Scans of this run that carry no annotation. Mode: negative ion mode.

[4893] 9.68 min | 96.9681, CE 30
1) 78.957 100
2) 96.968 15

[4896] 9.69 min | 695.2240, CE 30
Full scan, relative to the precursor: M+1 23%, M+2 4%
1) 191.055 100

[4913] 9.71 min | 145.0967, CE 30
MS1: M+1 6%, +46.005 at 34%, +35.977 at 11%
1) 54.217 7
2) 55.004 7
3) 59.613 6
4) 98.786 6
5) 99.361 7
6) 133.614 7
7) 145.097 100

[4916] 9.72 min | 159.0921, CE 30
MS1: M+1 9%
1) 96.063 9
2) 97.069 9
3) 115.102 10
4) 130.982 3
5) 140.053 13
6) 141.059 9
7) 159.092 100

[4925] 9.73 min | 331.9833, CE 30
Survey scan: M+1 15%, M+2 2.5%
1) 60.984 3
2) 99.924 43
3) 128.927 4
4) 193.968 4
5) 228.978 4
6) 257.983 8
7) 274.985 5
8) 275.994 51
9) 285.978 13
10) 286.982 4
11) 287.993 100
12) 296.940 4
13) 331.985 17

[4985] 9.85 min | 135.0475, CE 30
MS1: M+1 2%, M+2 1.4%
1) 59.893 11
2) 75.007 91
3) 91.058 100
4) 135.047 26

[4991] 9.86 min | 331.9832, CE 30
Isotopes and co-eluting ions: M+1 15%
1) 99.924 37
2) 128.928 6
3) 257.983 7
4) 274.987 6
5) 275.994 50
6) 285.978 18
7) 287.993 100
8) 304.218 5
9) 331.984 21

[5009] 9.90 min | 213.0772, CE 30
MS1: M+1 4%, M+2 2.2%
1) 63.961 5
2) 64.969 11
3) 136.043 2
4) 147.099 3
5) 149.115 11
6) 213.077 100

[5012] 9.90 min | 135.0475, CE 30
1) 75.007 91
2) 91.058 100
3) 111.954 9
4) 125.984 8
5) 135.047 22

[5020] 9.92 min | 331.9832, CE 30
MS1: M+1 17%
1) 99.924 25
2) 115.984 4
3) 257.984 6
4) 274.988 5
5) 275.994 45
6) 285.979 14
7) 287.994 100
8) 331.983 16

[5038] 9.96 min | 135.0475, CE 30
1) 71.012 13
2) 75.007 100
3) 91.058 76
4) 117.014 11
5) 135.047 14

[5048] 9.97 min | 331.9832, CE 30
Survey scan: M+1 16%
1) 99.924 38
2) 128.927 7
3) 193.966 4
4) 228.981 4
5) 257.983 12
6) 262.297 3
7) 275.993 50
8) 285.979 17
9) 286.988 6
10) 287.993 100
11) 323.037 4
12) 331.984 19

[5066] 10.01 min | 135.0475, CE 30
1) 72.992 23
2) 75.007 93
3) 91.057 100
4) 135.047 19

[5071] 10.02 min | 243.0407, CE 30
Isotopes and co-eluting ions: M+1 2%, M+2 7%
1) 64.951 9
2) 75.012 53
3) 76.018 5
4) 88.036 25
5) 122.023 100
6) 123.030 52
7) 153.995 36
8) 174.956 6
9) 243.043 6

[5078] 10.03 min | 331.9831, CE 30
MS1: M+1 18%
1) 57.939 3
2) 99.924 32
3) 128.927 4
4) 198.927 6
5) 198.944 7
6) 228.980 4
7) 257.983 12
8) 274.986 5
9) 275.994 41
10) 285.978 15
11) 286.985 5
12) 287.993 100
13) 321.129 3
14) 331.983 15

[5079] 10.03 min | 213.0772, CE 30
1) 55.925 1
2) 63.961 5
3) 64.969 10
4) 92.048 1
5) 93.052 1
6) 147.100 5
7) 149.115 10
8) 213.077 100

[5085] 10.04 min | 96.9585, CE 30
1) 78.957 8
2) 79.956 7
3) 96.958 100

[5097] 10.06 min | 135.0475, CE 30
1) 65.965 10
2) 72.992 11
3) 75.007 100
4) 91.058 51
5) 135.048 15

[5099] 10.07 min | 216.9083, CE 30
1) 96.959 100
2) 145.097 36
3) 187.108 2
4) 216.908 2

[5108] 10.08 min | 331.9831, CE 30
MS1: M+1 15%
1) 65.937 4
2) 99.924 27
3) 104.022 4
4) 104.909 5
5) 198.930 11
6) 198.948 6
7) 257.985 14
8) 275.994 35
9) 285.978 19
10) 286.986 7
11) 287.993 100
12) 331.983 17

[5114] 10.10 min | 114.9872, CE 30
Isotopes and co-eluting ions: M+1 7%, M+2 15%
1) 86.992 3
2) 102.987 100
3) 103.811 2

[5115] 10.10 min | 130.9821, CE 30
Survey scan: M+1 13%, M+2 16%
1) 63.327 78
2) 64.006 78
3) 64.249 76
4) 92.984 100
5) 125.971 96

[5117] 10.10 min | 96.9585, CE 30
1) 62.094 1
2) 78.957 9
3) 79.956 5
4) 96.958 100

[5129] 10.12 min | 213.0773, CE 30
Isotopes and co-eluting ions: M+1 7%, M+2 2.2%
1) 61.066 1
2) 63.961 5
3) 64.969 11
4) 93.052 1
5) 147.099 4
6) 149.115 12
7) 213.077 100

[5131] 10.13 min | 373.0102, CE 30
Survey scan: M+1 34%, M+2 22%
1) 259.031 8
2) 262.989 3
3) 299.012 12
4) 327.005 100

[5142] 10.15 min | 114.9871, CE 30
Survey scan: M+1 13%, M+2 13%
1) 86.992 2
2) 102.987 100

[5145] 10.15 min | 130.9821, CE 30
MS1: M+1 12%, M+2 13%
1) 62.197 100
2) 97.017 79

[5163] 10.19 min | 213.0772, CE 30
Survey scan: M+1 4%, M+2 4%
1) 63.961 5
2) 64.969 14
3) 67.884 1
4) 137.046 2
5) 147.099 5
6) 149.115 9
7) 188.144 2
8) 213.077 100

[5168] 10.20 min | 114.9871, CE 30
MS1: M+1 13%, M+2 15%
1) 53.982 3
2) 77.958 2
3) 102.987 100
4) 112.998 3

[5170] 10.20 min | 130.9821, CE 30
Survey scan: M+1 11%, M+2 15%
1) 75.577 91
2) 109.857 82
3) 125.819 100

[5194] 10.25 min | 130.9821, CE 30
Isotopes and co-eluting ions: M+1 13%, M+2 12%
1) 59.738 92
2) 64.987 100
3) 68.975 89
4) 69.415 89
5) 76.912 94

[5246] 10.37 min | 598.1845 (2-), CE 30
1) 89.023 52
2) 101.023 42
3) 104.973 8
4) 113.023 33
5) 125.023 9
6) 143.033 39
7) 161.045 13
8) 179.055 72
9) 358.882 10
10) 383.122 9
11) 575.183 100
12) 575.683 40
13) 712.028 11
14) 1151.373 78

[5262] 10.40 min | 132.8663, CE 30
1) 68.481 3
2) 89.606 3
3) 97.157 3
4) 127.318 3
5) 132.866 100

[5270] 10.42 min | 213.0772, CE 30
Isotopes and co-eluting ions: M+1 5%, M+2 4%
1) 63.961 6
2) 64.969 12
3) 93.052 1
4) 147.099 5
5) 149.115 12
6) 213.077 100

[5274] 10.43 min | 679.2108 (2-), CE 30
1) 101.023 25
2) 113.023 17
3) 125.023 3
4) 143.034 7
5) 161.045 6
6) 179.055 19
7) 545.174 3
8) 575.185 3
9) 656.207 100
10) 656.709 24
11) 827.264 3
12) 1133.356 10
13) 1151.371 6
14) 1313.417 10

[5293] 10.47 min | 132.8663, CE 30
1) 63.997 2
2) 87.990 2
3) 132.866 100

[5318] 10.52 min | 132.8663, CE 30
1) 58.048 3
2) 66.488 2
3) 71.416 3
4) 75.561 2
5) 113.397 3
6) 125.486 2
7) 132.866 100

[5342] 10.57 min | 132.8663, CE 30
1) 51.378 3
2) 129.739 3
3) 132.866 100

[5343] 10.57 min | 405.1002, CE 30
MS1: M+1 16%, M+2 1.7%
1) 191.055 100
2) 376.970 3
3) 405.100 38

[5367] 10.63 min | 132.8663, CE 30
1) 53.745 2
2) 62.986 2
3) 88.240 2
4) 115.548 2
5) 116.606 2
6) 132.866 100

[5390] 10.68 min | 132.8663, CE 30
1) 63.512 2
2) 87.609 3
3) 105.945 2
4) 127.360 2
5) 132.866 100

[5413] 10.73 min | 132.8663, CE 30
1) 65.554 2
2) 84.616 2
3) 96.621 2
4) 96.897 2
5) 107.939 2
6) 112.713 2
7) 112.803 2
8) 132.866 100

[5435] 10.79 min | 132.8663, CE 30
1) 59.616 2
2) 112.410 2
3) 132.866 100

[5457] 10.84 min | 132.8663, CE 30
1) 53.581 2
2) 54.614 2
3) 58.726 2
4) 60.541 2
5) 62.426 2
6) 70.500 2
7) 75.382 2
8) 89.062 2
9) 90.120 2
10) 112.614 2
11) 132.866 100

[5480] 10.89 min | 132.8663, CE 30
1) 58.040 2
2) 79.435 2
3) 86.573 2
4) 112.745 2
5) 132.866 100

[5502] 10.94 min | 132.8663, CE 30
1) 51.688 2
2) 71.251 2
3) 116.774 2
4) 132.866 100

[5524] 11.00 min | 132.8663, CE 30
1) 63.585 2
2) 84.058 2
3) 90.268 2
4) 118.974 2
5) 132.866 100

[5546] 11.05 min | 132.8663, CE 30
1) 72.061 2
2) 115.075 2
3) 118.926 2
4) 132.866 100

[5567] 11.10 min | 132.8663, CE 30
1) 50.363 2
2) 53.705 2
3) 70.928 2
4) 81.127 2
5) 132.866 100

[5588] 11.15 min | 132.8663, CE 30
1) 54.138 2
2) 58.815 2
3) 132.866 100

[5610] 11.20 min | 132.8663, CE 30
1) 91.485 2
2) 132.866 100

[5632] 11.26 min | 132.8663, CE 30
1) 58.083 1
2) 62.232 2
3) 74.800 1
4) 98.479 2
5) 132.866 100

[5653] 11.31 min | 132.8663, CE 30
1) 58.356 2
2) 72.231 1
3) 93.936 2
4) 99.532 1
5) 126.626 2
6) 128.240 2
7) 132.866 100

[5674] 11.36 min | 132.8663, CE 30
1) 119.967 2
2) 132.866 100

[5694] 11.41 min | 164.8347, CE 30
1) 136.931 20
2) 164.835 100

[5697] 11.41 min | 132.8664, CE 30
1) 55.918 1
2) 58.494 1
3) 61.654 2
4) 79.132 1
5) 97.688 1
6) 132.866 100

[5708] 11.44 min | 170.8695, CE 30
1) 126.879 100

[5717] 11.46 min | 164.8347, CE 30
1) 136.931 20
2) 139.224 3
3) 164.835 100

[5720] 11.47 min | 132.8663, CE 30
1) 68.336 2
2) 74.328 2
3) 82.188 1
4) 102.430 1
5) 104.214 1
6) 132.866 100

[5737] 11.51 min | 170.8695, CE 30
1) 126.880 100

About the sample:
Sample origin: Homo sapiens
Acquired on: Thermo Q Exactive Plus Orbitrap
Method: HILIC, negative mode
Time: time point 14
Material: jejunum lumen supernatant
Run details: factor: Time point 14
Project: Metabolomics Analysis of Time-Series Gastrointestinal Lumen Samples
